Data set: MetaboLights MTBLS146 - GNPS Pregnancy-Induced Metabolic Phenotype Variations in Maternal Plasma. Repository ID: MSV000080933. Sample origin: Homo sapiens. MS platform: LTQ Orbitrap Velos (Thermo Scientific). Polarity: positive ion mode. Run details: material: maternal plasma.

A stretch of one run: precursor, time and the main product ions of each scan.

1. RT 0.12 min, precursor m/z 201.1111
[183.0773, 100]; [173.0410, 6]; [168.9527, 21]; [147.0539, 6]; [129.0412, 88]

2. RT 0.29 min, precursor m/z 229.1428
[211.1444, 100]; [196.9982, 4]; [193.1580, 12]; [147.0702, 47]; [129.1011, 35]; [111.1006, 6]

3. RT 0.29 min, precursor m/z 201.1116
[183.1280, 100]; [173.1184, 7]; [169.0407, 25]; [155.0842, 4]; [147.1224, 7]; [129.0987, 92]; [111.1267, 27]

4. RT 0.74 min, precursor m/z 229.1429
[211.1623, 100]; [193.1515, 14]; [147.1056, 41]; [141.1542, 5]; [129.1035, 37]; [111.1242, 6]

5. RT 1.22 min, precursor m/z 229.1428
[211.1212, 100]; [193.1269, 13]; [147.0473, 41]; [129.1018, 37]; [111.0914, 7]; [83.0826, 5]

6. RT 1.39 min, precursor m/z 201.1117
[183.0959, 100]; [173.1004, 4]; [169.0277, 18]; [147.0852, 6]; [129.0817, 93]; [111.0764, 29]

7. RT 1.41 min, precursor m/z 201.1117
[183.0657, 100]; [169.0075, 15]; [147.0834, 7]; [129.0778, 98]; [111.1003, 29]

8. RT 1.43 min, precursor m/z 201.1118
[183.0794, 100]; [169.0174, 19]; [155.0299, 4]; [147.0822, 6]; [129.0905, 97]; [111.0877, 29]; [101.1360, 4]

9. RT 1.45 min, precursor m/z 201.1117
[183.0814, 100]; [173.0297, 4]; [169.0037, 18]; [155.0129, 4]; [146.9849, 9]; [129.0437, 94]; [111.0918, 32]; [101.1142, 5]

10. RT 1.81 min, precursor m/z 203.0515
[185.0351, 8]; [142.9861, 100]; [83.0044, 10]; [80.9221, 4]

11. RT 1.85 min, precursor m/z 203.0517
[185.1154, 32]; [161.0436, 7]; [143.0516, 100]

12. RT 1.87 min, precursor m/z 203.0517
[185.1057, 37]; [143.1047, 100]; [113.1719, 13]

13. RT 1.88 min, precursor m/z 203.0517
[186.0491, 6]; [185.0886, 100]; [174.9813, 4]; [171.0684, 5]; [143.0083, 95]; [130.1475, 8]; [113.1467, 12]; [83.0705, 17]

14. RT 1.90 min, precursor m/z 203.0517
[188.0999, 10]; [184.9745, 100]; [175.1543, 28]; [172.9619, 25]; [158.9795, 5]; [158.1649, 8]; [143.0988, 95]; [116.0152, 21]; [83.1013, 5]; [72.0942, 11]

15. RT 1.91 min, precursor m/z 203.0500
[185.1115, 58]; [175.0579, 24]; [172.1784, 63]; [159.1544, 8]; [155.0360, 10]; [143.1353, 100]; [113.1505, 7]; [89.9094, 7]

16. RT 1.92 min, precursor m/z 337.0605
[293.1328, 12]; [291.1004, 11]; [279.1421, 63]; [275.0907, 7]; [247.1151, 97]; [233.1162, 22]; [221.0902, 12]; [217.0734, 62]; [204.0479, 71]; [203.1067, 100]; [175.0789, 23]; [146.0421, 4]; [138.1543, 7]; [132.0694, 7]

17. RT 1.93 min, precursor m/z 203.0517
[185.1007, 19]; [173.0898, 5]; [172.1788, 100]; [159.0159, 5]; [158.0947, 78]; [143.1030, 46]; [133.1170, 41]; [116.1113, 49]; [83.0315, 7]

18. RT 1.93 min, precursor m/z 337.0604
[293.1800, 12]; [291.1776, 12]; [279.1907, 64]; [275.2347, 6]; [247.1660, 86]; [233.0985, 20]; [221.1302, 13]; [217.1142, 65]; [204.0771, 74]; [203.1325, 100]; [178.0910, 5]; [175.1017, 24]; [138.1189, 6]; [132.0703, 7]

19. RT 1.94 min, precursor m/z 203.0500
[185.1380, 17]; [175.1313, 5]; [172.1635, 100]; [143.1551, 31]; [133.0872, 44]; [88.0834, 32]

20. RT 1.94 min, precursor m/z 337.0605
[293.1482, 11]; [291.0912, 12]; [279.1051, 59]; [275.1126, 6]; [247.1049, 89]; [233.0988, 17]; [221.1020, 12]; [217.0925, 64]; [204.0247, 69]; [203.0861, 100]; [175.0470, 23]; [146.0236, 4]; [138.1015, 8]; [132.0444, 8]

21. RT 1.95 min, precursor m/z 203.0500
[175.1956, 4]; [172.1412, 100]; [159.1539, 6]; [158.2012, 68]; [143.0708, 17]; [133.1608, 35]; [116.1572, 50]; [88.0606, 33]

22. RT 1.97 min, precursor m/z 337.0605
[293.1082, 10]; [291.0911, 12]; [279.0909, 62]; [275.1266, 7]; [247.0672, 92]; [233.0706, 22]; [221.0490, 12]; [217.1440, 69]; [203.9935, 72]; [203.0623, 100]; [175.0438, 23]; [146.0060, 5]; [138.0728, 8]; [132.0115, 9]

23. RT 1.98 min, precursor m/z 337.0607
[293.1262, 10]; [291.1523, 12]; [279.1358, 58]; [275.1301, 6]; [247.1144, 83]; [233.1068, 19]; [221.1267, 12]; [217.0765, 61]; [204.0144, 67]; [203.0978, 100]; [178.0345, 4]; [175.0858, 22]; [138.1206, 7]; [132.0203, 7]

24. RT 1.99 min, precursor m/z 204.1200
[145.0427, 83]; [144.1546, 7]; [85.0395, 100]; [60.0740, 15]

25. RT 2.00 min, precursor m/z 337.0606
[293.1148, 10]; [291.0803, 11]; [279.1238, 60]; [275.1200, 6]; [247.0942, 85]; [233.0812, 19]; [221.0727, 12]; [217.0605, 61]; [204.0298, 74]; [203.0836, 100]; [175.0717, 22]; [138.0825, 6]; [132.0303, 8]

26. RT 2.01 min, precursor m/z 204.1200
[145.0190, 85]; [144.1646, 7]; [85.0276, 100]; [60.0527, 14]

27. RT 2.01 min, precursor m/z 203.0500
[186.0735, 23]; [185.1515, 84]; [175.1569, 8]; [172.1230, 100]; [144.1569, 5]; [143.1188, 45]; [133.1256, 40]; [125.1341, 46]; [116.1447, 62]; [115.0954, 19]; [100.0988, 99]

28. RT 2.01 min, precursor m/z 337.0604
[293.1687, 11]; [291.1104, 12]; [279.1461, 63]; [275.1378, 7]; [247.1350, 87]; [233.1031, 18]; [221.0947, 12]; [217.0786, 64]; [204.0356, 71]; [203.0990, 100]; [178.0195, 5]; [175.1066, 21]; [146.0394, 4]; [138.1071, 7]; [132.0370, 7]

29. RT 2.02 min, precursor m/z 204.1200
[145.1016, 88]; [144.1700, 6]; [85.0461, 100]; [60.1176, 15]

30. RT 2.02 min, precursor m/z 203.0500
[188.0670, 4]; [186.1848, 12]; [185.0917, 100]; [175.1922, 5]; [172.1065, 67]; [143.1830, 60]; [133.1540, 32]; [126.1606, 27]; [116.1293, 27]

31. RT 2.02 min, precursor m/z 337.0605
[293.1387, 12]; [291.1203, 11]; [279.1233, 62]; [275.1412, 8]; [247.0847, 100]; [233.0809, 22]; [221.0975, 12]; [217.0693, 70]; [204.0204, 76]; [203.0725, 99]; [175.0538, 23]; [146.0618, 4]; [138.1786, 8]; [132.0469, 8]

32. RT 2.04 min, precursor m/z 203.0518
[186.2029, 13]; [185.1257, 100]; [175.1355, 4]; [173.1292, 4]; [172.0542, 44]; [159.0435, 6]; [158.1271, 29]; [147.1825, 4]; [143.1119, 50]; [133.1238, 15]; [125.1353, 33]; [116.1480, 28]; [115.1216, 13]

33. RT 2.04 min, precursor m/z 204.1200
[145.0558, 80]; [144.1185, 6]; [85.0556, 100]; [60.0711, 15]

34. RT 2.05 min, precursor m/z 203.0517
[186.1974, 18]; [185.1681, 95]; [172.1584, 63]; [159.1621, 8]; [158.1751, 28]; [143.1234, 100]; [133.1356, 22]; [132.0945, 4]; [126.0865, 46]; [125.0638, 30]; [113.1323, 9]

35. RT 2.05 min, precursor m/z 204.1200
[145.0323, 86]; [144.0955, 7]; [85.0198, 100]; [60.0621, 14]

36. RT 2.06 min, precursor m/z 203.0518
[186.0780, 6]; [185.1763, 100]; [175.1057, 10]; [172.1272, 36]; [160.1535, 6]; [159.1928, 8]; [158.1650, 19]; [143.0798, 57]; [133.0846, 13]; [130.1421, 6]; [126.1420, 27]; [116.1042, 18]; [111.9280, 4]

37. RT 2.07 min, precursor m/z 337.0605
[293.1463, 12]; [291.1222, 11]; [279.1415, 60]; [275.1197, 7]; [247.1080, 90]; [233.0894, 21]; [221.0629, 13]; [217.0844, 67]; [204.0264, 71]; [203.0909, 100]; [178.0449, 4]; [175.0668, 24]; [146.0392, 4]; [138.0980, 7]; [132.0263, 8]

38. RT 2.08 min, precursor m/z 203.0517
[187.9951, 10]; [186.8411, 7]; [186.2132, 19]; [185.1433, 97]; [175.1314, 8]; [172.1122, 84]; [159.9832, 11]; [159.1006, 14]; [158.1706, 100]; [156.9620, 10]; [146.0776, 13]; [143.0106, 71]; [133.0827, 22]; [126.1166, 45]; [116.1204, 47]; [115.0930, 24]; [114.1522, 4]; [104.1043, 8]

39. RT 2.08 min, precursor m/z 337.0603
[293.0999, 13]; [291.0949, 9]; [279.0822, 58]; [275.0960, 7]; [247.0597, 88]; [233.0622, 20]; [221.0535, 11]; [217.0732, 64]; [203.9841, 73]; [203.0748, 100]; [177.9818, 4]; [175.0492, 24]; [146.0286, 5]; [138.0641, 8]; [132.0271, 7]

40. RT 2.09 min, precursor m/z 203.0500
[188.2026, 7]; [185.1331, 100]; [174.9850, 10]; [172.1931, 86]; [171.1357, 12]; [146.0364, 5]; [143.1257, 56]; [126.1656, 48]; [125.1147, 64]; [116.1346, 46]

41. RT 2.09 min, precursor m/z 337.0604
[293.1116, 10]; [291.1364, 10]; [279.0929, 60]; [275.1031, 7]; [247.0734, 87]; [233.0972, 20]; [221.0994, 12]; [217.0407, 60]; [203.9903, 68]; [203.0690, 100]; [177.9963, 4]; [175.0343, 22]; [146.0174, 5]; [138.0418, 6]; [132.0654, 9]

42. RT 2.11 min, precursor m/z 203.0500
[186.1641, 22]; [185.0387, 71]; [175.1044, 18]; [172.1742, 58]; [171.1193, 6]; [160.1056, 7]; [159.1483, 12]; [158.1530, 36]; [146.1880, 4]; [143.0912, 57]; [132.1244, 8]; [130.1213, 8]; [126.1637, 50]; [116.0496, 35]; [100.1302, 100]; [72.0533, 5]

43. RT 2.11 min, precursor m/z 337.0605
[293.1456, 12]; [291.0913, 10]; [279.1105, 63]; [275.1107, 7]; [247.0687, 89]; [233.1027, 20]; [221.0884, 11]; [217.0644, 65]; [204.0102, 75]; [203.0806, 100]; [178.0095, 4]; [175.0822, 25]; [160.1374, 4]; [146.0490, 5]; [138.0801, 8]; [132.0330, 7]

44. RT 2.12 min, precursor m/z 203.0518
[186.1827, 19]; [185.0778, 55]; [175.0878, 16]; [172.0570, 40]; [160.0587, 8]; [159.1628, 5]; [150.0414, 6]; [143.1363, 48]; [133.1597, 16]; [128.1729, 8]; [126.1434, 34]; [116.1297, 18]; [114.1463, 9]; [113.1172, 5]; [100.1090, 100]

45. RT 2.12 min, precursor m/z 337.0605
[293.1487, 11]; [291.0927, 10]; [279.1190, 58]; [275.1409, 7]; [247.1133, 85]; [233.0898, 19]; [221.1170, 13]; [217.0756, 61]; [204.0312, 72]; [203.0914, 100]; [178.0802, 4]; [175.0919, 23]; [146.0499, 5]; [138.1292, 8]; [132.0598, 7]

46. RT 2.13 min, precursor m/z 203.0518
[188.1385, 10]; [185.1903, 100]; [175.1121, 38]; [172.0925, 63]; [171.0494, 12]; [160.0539, 10]; [159.1926, 18]; [158.1353, 41]; [149.8990, 9]; [143.1013, 45]; [133.1292, 13]; [126.0389, 22]; [125.0945, 33]; [116.0510, 37]; [115.1251, 13]; [113.0617, 14]; [100.0820, 95]; [88.0883, 18]

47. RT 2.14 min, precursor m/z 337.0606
[293.1736, 12]; [291.1110, 11]; [279.1463, 66]; [275.1520, 7]; [247.1310, 89]; [233.1082, 20]; [221.0971, 11]; [217.1173, 68]; [204.0321, 74]; [203.1052, 100]; [178.0294, 5]; [175.0920, 23]; [146.0677, 4]; [138.0944, 7]; [132.0587, 8]

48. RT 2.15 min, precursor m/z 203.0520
[185.0907, 100]; [184.2102, 14]; [175.1123, 13]; [172.1082, 35]; [159.9843, 27]; [159.2039, 9]; [158.1833, 24]; [150.1265, 7]; [146.0044, 5]; [145.0554, 11]; [143.0498, 46]; [133.0748, 11]; [126.1102, 26]; [125.1320, 16]; [116.0831, 23]; [114.1044, 11]; [113.0248, 5]; [100.0864, 86]

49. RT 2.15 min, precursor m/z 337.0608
[293.1547, 10]; [291.1283, 11]; [279.1564, 61]; [275.1347, 6]; [247.1382, 86]; [233.1008, 18]; [221.2142, 11]; [217.1005, 62]; [204.0309, 68]; [203.1046, 100]; [178.0656, 4]; [175.1001, 24]; [146.0465, 4]; [138.1175, 7]; [132.0405, 6]

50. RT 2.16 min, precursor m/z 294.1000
[248.2092, 11]; [247.1799, 7]; [161.0822, 68]; [160.0865, 100]; [133.1078, 9]; [132.1160, 18]

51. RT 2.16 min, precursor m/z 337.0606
[293.1703, 13]; [291.1502, 11]; [279.1746, 65]; [275.1676, 7]; [247.1512, 95]; [233.1079, 20]; [221.1161, 13]; [217.1133, 68]; [204.0486, 76]; [203.1259, 100]; [178.0729, 5]; [175.1110, 25]; [160.0891, 4]; [146.0707, 5]; [138.1685, 8]; [132.0651, 8]

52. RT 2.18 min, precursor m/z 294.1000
[248.1226, 9]; [247.1358, 7]; [161.0535, 59]; [160.0610, 100]; [133.0910, 8]; [132.0770, 17]

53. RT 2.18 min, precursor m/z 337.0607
[293.1739, 12]; [291.1586, 11]; [279.1508, 61]; [275.1245, 6]; [247.1286, 85]; [233.1224, 20]; [221.1045, 12]; [217.0963, 64]; [204.0432, 71]; [203.1245, 100]; [178.0413, 5]; [175.1046, 23]; [146.0749, 5]; [138.1315, 8]; [132.0642, 8]

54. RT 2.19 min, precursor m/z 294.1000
[248.1423, 12]; [247.1806, 6]; [161.0659, 75]; [160.1052, 100]; [133.1078, 10]; [132.0961, 18]

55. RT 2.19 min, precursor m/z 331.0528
[294.9808, 4]; [287.1335, 100]; [269.1050, 33]; [225.1598, 10]

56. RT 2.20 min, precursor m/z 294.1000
[248.1184, 9]; [247.1217, 7]; [161.0362, 63]; [160.0470, 100]; [133.0632, 8]; [132.0505, 17]

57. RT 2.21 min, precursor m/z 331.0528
[287.1064, 100]; [273.1146, 4]; [271.0712, 5]; [269.1886, 27]; [225.0547, 14]

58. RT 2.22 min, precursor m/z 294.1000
[248.1696, 8]; [247.1938, 7]; [161.0837, 58]; [160.1091, 100]; [133.1454, 7]; [132.0976, 17]

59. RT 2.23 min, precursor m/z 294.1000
[248.1337, 11]; [247.1268, 6]; [161.0157, 74]; [160.0687, 100]; [133.0423, 9]; [132.0470, 19]

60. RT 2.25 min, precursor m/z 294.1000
[248.1678, 8]; [247.1408, 6]; [161.0611, 62]; [160.0957, 100]; [133.0820, 7]; [132.1015, 19]

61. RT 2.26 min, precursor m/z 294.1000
[248.1219, 13]; [247.1188, 6]; [161.0431, 79]; [160.0681, 100]; [133.0649, 10]; [132.0795, 18]

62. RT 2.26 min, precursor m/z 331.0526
[287.1057, 100]; [269.0813, 27]; [225.0939, 11]

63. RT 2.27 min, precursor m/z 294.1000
[248.0984, 9]; [247.1207, 7]; [161.0623, 79]; [160.0733, 100]; [133.0845, 9]; [132.0737, 17]

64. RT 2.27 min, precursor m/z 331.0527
[287.1322, 100]; [269.1208, 27]; [225.0727, 13]

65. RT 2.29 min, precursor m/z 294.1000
[248.1323, 10]; [247.1413, 6]; [161.0656, 78]; [160.0976, 100]; [133.1120, 9]; [132.0909, 16]

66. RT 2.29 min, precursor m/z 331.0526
[287.1501, 100]; [269.1541, 27]; [225.1202, 12]

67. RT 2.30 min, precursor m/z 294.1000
[248.1235, 10]; [247.1040, 8]; [161.0474, 59]; [160.0590, 100]; [133.0698, 7]; [132.0894, 17]

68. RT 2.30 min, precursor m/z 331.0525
[287.1099, 100]; [271.1186, 4]; [269.1205, 27]; [225.0631, 10]

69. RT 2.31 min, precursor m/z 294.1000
[248.1112, 7]; [247.1509, 7]; [161.0644, 56]; [160.0822, 100]; [133.0872, 8]; [132.0960, 18]

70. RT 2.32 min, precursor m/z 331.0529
[287.1183, 100]; [269.1084, 32]; [225.0906, 14]

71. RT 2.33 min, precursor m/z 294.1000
[248.1190, 9]; [247.0836, 7]; [161.0472, 65]; [160.0585, 100]; [133.0658, 8]; [132.0701, 19]

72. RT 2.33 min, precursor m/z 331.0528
[287.1097, 100]; [269.0740, 28]; [225.0962, 13]

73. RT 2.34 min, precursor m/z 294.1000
[248.1410, 13]; [247.1242, 6]; [161.0552, 78]; [160.0731, 100]; [133.0882, 9]; [132.0945, 19]

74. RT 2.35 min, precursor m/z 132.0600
[114.1513, 4]; [104.1185, 27]; [102.0933, 40]; [90.0815, 7]; [86.1167, 100]
